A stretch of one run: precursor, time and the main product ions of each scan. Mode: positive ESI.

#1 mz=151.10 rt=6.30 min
mz int
64.927 0.488
87.063 0.081
89.060 0.087
117.924 0.047
119.873 0.064
127.996 1.000

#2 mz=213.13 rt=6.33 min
mz int
58.066 0.053
72.081 0.039
123.011 0.119
168.070 1.000
169.948 0.023
185.106 0.028

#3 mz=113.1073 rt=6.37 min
mz int
53.039 0.023
58.065 0.056
68.050 0.021
70.065 1.000
72.081 0.042
81.057 0.025
95.060 0.151
96.064 0.082
96.081 0.424
113.107 0.242

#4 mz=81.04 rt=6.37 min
mz int
53.998 0.307
54.034 1.000
60.077 0.023

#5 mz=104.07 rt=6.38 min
mz int
57.053 0.032
58.065 0.421
60.081 1.000
62.017 0.037
104.070 0.044

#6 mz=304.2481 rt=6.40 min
mz int
53.002 0.058
55.054 0.146
69.070 0.796
83.085 0.028
84.045 0.021
111.117 1.000
199.169 0.120

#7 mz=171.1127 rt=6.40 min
mz int
55.054 0.090
57.057 0.081
72.045 0.207
83.086 0.034
84.045 0.031
84.081 0.105
89.071 0.075
108.081 0.043
114.091 0.025
125.108 1.000
130.050 0.023
154.087 0.024
171.113 0.661

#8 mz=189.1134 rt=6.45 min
mz int
62.982 0.036
64.927 0.065
66.034 0.556
106.904 0.068
107.060 1.000
123.965 0.036
148.087 0.487
189.113 0.622

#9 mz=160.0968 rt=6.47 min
mz int
55.055 0.070
59.049 0.078
69.034 0.090
70.065 0.125
72.081 0.114
86.060 0.123
96.081 0.091
98.060 1.000
98.096 0.289
100.076 0.065
101.060 0.095
124.075 0.063
142.087 0.897
160.097 0.577

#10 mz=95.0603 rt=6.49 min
mz int
53.998 1.000
54.034 0.825
67.029 0.022
68.050 0.078
95.060 0.319

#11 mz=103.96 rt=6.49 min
mz int
58.065 0.403
59.073 0.058
60.081 1.000
61.040 0.035

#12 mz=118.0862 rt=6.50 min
mz int
58.065 0.815
59.073 0.197
72.045 0.020
76.075 0.222
100.076 0.204
118.086 1.000

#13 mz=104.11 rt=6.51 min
mz int
58.065 0.118
60.081 0.363
86.060 0.020
104.106 1.000

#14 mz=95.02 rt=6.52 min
mz int
53.998 1.000
54.034 0.804
68.050 0.066

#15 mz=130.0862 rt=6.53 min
mz int
57.070 0.062
58.066 0.195
64.948 0.029
67.054 0.046
69.973 0.029
73.028 0.083
84.045 0.037
84.081 0.606
94.065 0.039
95.049 0.066
112.076 1.000
130.087 0.494

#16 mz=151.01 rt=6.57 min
mz int
55.952 0.033
64.927 0.559
86.060 0.042
87.026 0.072
87.063 0.203
89.060 0.250
93.018 0.044
127.996 1.000
151.011 0.163

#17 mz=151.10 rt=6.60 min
mz int
64.928 0.418
81.045 0.036
87.026 0.067
87.063 0.077
89.060 0.172
127.996 1.000

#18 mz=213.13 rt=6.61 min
mz int
58.065 0.110
59.049 0.022
72.080 0.021
123.011 0.114
168.068 1.000
170.080 0.033
185.103 0.031

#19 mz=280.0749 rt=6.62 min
mz int
56.050 0.194
84.045 0.240
88.039 0.078
93.057 0.122
118.053 0.078
130.050 0.332
149.023 0.020
150.025 0.027
151.032 1.000
215.086 0.021
238.959 0.024
239.138 0.068

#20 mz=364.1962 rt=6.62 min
mz int
67.054 0.156
79.055 0.166
81.070 0.063
85.029 0.175
91.054 0.246
93.070 0.584
95.013 0.069
95.086 0.264
107.086 0.926
135.117 1.000
141.018 0.310
153.128 0.688
159.028 0.061
265.141 0.058

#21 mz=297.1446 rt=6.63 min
mz int
67.054 0.062
80.049 0.127
82.065 0.136
84.081 0.464
94.065 0.055
134.096 1.000
146.096 0.124
150.092 0.071
192.102 0.441
197.129 0.069
239.117 0.063
239.138 0.283
255.135 0.222
279.131 0.054

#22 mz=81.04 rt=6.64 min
mz int
53.998 0.312
54.034 1.000

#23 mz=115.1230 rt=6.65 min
mz int
55.054 0.357
57.058 0.069
72.081 1.000
74.097 0.119
98.096 0.036
115.123 0.040

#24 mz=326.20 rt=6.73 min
mz int
60.081 0.049
62.930 0.047
64.928 0.049
84.080 0.036
85.029 1.000
165.091 0.256
183.101 0.380
189.880 0.203
191.879 0.057
267.121 0.220
278.813 0.036
280.810 0.079
303.826 0.037
326.197 0.250

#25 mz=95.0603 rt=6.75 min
mz int
53.998 1.000
54.034 0.673
67.029 0.025
67.054 0.021
68.050 0.031
95.060 0.131

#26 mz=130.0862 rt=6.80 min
mz int
56.050 0.024
57.070 0.025
58.066 0.122
67.054 0.030
69.070 0.023
70.065 0.055
73.028 0.038
84.045 0.178
84.081 0.505
94.065 0.035
95.049 0.032
112.076 1.000
130.087 0.394

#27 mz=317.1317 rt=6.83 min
mz int
154.065 0.077
180.081 0.256
186.038 0.064
198.037 1.000
206.097 0.049
212.051 0.229
223.046 0.106
224.052 0.021
226.069 0.025
238.068 0.072
239.078 0.202
256.080 0.409
256.104 0.024
317.132 0.354

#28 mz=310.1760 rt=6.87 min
mz int
56.050 0.062
83.060 0.063
84.045 0.708
85.029 0.304
91.054 0.437
101.071 0.030
129.065 0.138
130.050 1.000
136.076 0.120
147.077 0.123
247.108 0.042
248.090 0.082
265.116 0.124

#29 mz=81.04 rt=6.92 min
mz int
53.998 0.394
54.034 1.000
60.006 0.026

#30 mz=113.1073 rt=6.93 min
mz int
53.039 0.024
56.050 0.025
58.065 0.059
68.050 0.024
70.065 1.000
72.081 0.044
81.057 0.048
95.060 0.212
96.064 0.084
96.081 0.389
113.107 0.234

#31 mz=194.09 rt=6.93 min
mz int
65.039 0.021
67.042 0.031
80.049 0.038
96.044 0.045
108.044 0.022
110.060 0.131
122.023 0.030
126.054 0.157
136.039 0.061
153.065 1.000

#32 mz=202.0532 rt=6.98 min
mz int
80.049 0.063
84.045 0.051
94.065 0.365
95.073 0.196
123.068 1.000
138.056 0.044
202.052 0.360

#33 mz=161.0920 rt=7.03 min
mz int
56.050 0.108
84.044 1.000
116.071 0.054
144.065 0.389
161.093 0.021

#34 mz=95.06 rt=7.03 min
mz int
53.998 1.000
54.034 0.663
68.050 0.085
95.060 0.561

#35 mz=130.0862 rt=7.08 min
mz int
58.066 0.128
67.054 0.049
73.028 0.035
84.045 0.021
84.081 0.445
88.039 0.028
94.065 0.077
112.076 1.000
130.087 0.400

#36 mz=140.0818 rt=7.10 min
mz int
70.065 0.713
95.060 0.051
112.087 0.141
125.047 0.046
140.082 1.000

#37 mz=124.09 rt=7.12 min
mz int
64.930 0.034
83.060 0.212
124.087 1.000

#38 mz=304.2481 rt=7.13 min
mz int
53.002 0.053
55.054 0.124
69.070 0.821
83.086 0.033
85.029 0.054
111.117 1.000
130.064 0.026
199.169 0.125

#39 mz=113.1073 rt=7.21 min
mz int
53.039 0.024
58.065 0.081
70.065 1.000
72.081 0.051
79.054 0.042
81.057 0.024
95.060 0.249
96.063 0.070
96.081 0.389
113.107 0.185

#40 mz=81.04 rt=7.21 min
mz int
53.998 0.402
54.034 1.000

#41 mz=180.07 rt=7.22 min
mz int
53.039 0.241
56.965 0.218
62.929 0.038
105.034 1.000
116.071 0.046

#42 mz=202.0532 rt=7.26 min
mz int
80.049 0.066
94.065 0.449
95.072 0.198
123.068 1.000
138.056 0.044
202.052 0.425

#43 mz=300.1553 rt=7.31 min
mz int
57.034 0.043
68.050 0.073
83.060 0.047
84.045 0.050
85.029 0.084
95.060 1.000
112.087 0.220
130.050 0.044
150.103 0.082
162.022 0.022
168.113 0.928

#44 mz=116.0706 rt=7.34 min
mz int
51.895 0.012
55.018 0.418
55.054 0.157
56.050 0.024
56.058 0.020
57.034 0.074
70.065 0.442
71.049 0.160
72.081 0.336
73.084 0.082
74.096 0.021
98.060 0.465
99.044 0.021
116.071 1.000

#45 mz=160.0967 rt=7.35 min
mz int
55.054 0.049
56.050 0.060
59.049 0.090
70.065 0.053
72.081 0.070
86.060 0.717
98.060 0.073
100.075 1.000
101.060 0.172
142.087 0.236
160.097 0.076

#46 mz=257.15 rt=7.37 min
mz int
58.066 0.049
72.081 0.109
90.091 0.042
123.011 0.124
168.068 0.030
212.095 1.000

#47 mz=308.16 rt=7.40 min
mz int
98.984 1.000
104.050 0.024
120.992 0.021
130.065 0.324
132.045 0.107
155.047 0.035
157.076 0.305
158.061 0.169
175.086 0.139
203.083 0.087
217.096 0.030
221.091 0.111
245.094 0.074
263.101 0.036

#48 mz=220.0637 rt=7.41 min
mz int
56.050 0.446
62.929 0.078
81.057 0.051
84.045 0.616
88.039 0.980
112.039 0.061
130.050 1.000
178.054 0.058
187.883 0.134
196.883 0.046

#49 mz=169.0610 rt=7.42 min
mz int
54.034 0.062
68.050 0.032
81.045 0.029
84.044 0.022
95.060 0.178
96.044 0.034
96.069 0.074
97.076 0.133
100.076 0.022
123.055 1.000
125.071 0.142
169.060 0.155

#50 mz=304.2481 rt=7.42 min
mz int
53.002 0.048
55.054 0.114
69.070 0.691
83.085 0.021
85.029 0.081
111.116 1.000
130.066 0.103
199.169 0.112

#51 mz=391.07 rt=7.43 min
mz int
65.039 0.022
149.023 0.144
154.065 0.217
182.060 0.260
183.068 0.176
186.037 0.139
214.031 0.083
215.041 1.000
215.062 0.023

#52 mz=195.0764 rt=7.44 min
mz int
65.039 0.178
92.050 0.345
120.044 1.000

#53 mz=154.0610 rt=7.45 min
mz int
55.054 0.047
68.013 0.497
68.050 0.055
69.044 0.080
70.065 0.080
95.024 0.742
95.060 0.445
98.059 0.060
99.095 0.048
112.023 0.046
112.050 0.534
136.050 0.417
154.060 1.000

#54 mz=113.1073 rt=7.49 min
mz int
53.039 0.023
56.050 0.023
58.065 0.081
70.065 1.000
72.081 0.054
79.055 0.023
81.057 0.045
95.060 0.199
96.064 0.091
96.081 0.442
113.107 0.246

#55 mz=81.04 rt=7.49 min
mz int
53.998 0.385
54.034 1.000
61.968 0.020
65.998 0.023

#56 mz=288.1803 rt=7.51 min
mz int
57.070 0.134
67.054 0.082
69.070 0.110
85.028 0.149
85.064 1.000
207.897 0.069
288.178 0.970

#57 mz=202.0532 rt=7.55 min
mz int
80.049 0.043
94.065 0.365
95.072 0.188
122.060 0.020
123.068 1.000
128.070 0.025
138.054 0.044
184.042 0.026
202.052 0.436

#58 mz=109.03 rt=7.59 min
mz int
62.990 1.000
65.006 0.507
109.032 0.495

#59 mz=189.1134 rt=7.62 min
mz int
62.982 0.065
64.927 0.107
66.034 0.489
106.905 0.091
107.060 1.000
123.965 0.092
146.981 0.050
148.087 0.371
189.113 0.666

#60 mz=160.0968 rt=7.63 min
mz int
55.054 0.072
56.050 0.091
57.034 0.027
68.050 0.149
69.034 0.049
70.065 0.099
86.060 0.904
87.044 0.074
96.081 0.149
100.075 1.000
104.071 0.027
114.091 0.057
142.086 0.553
160.097 0.114

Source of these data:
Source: Homo sapiens
Instrument: Q Exactive
Smoking: NonSmoker
Clinical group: resistant hypertension patients
Material: urine
Method: pHILIC, Q Exactive, positive mode MS/MS
Extract: chloroform/methanol/water (1:3:1)
Title: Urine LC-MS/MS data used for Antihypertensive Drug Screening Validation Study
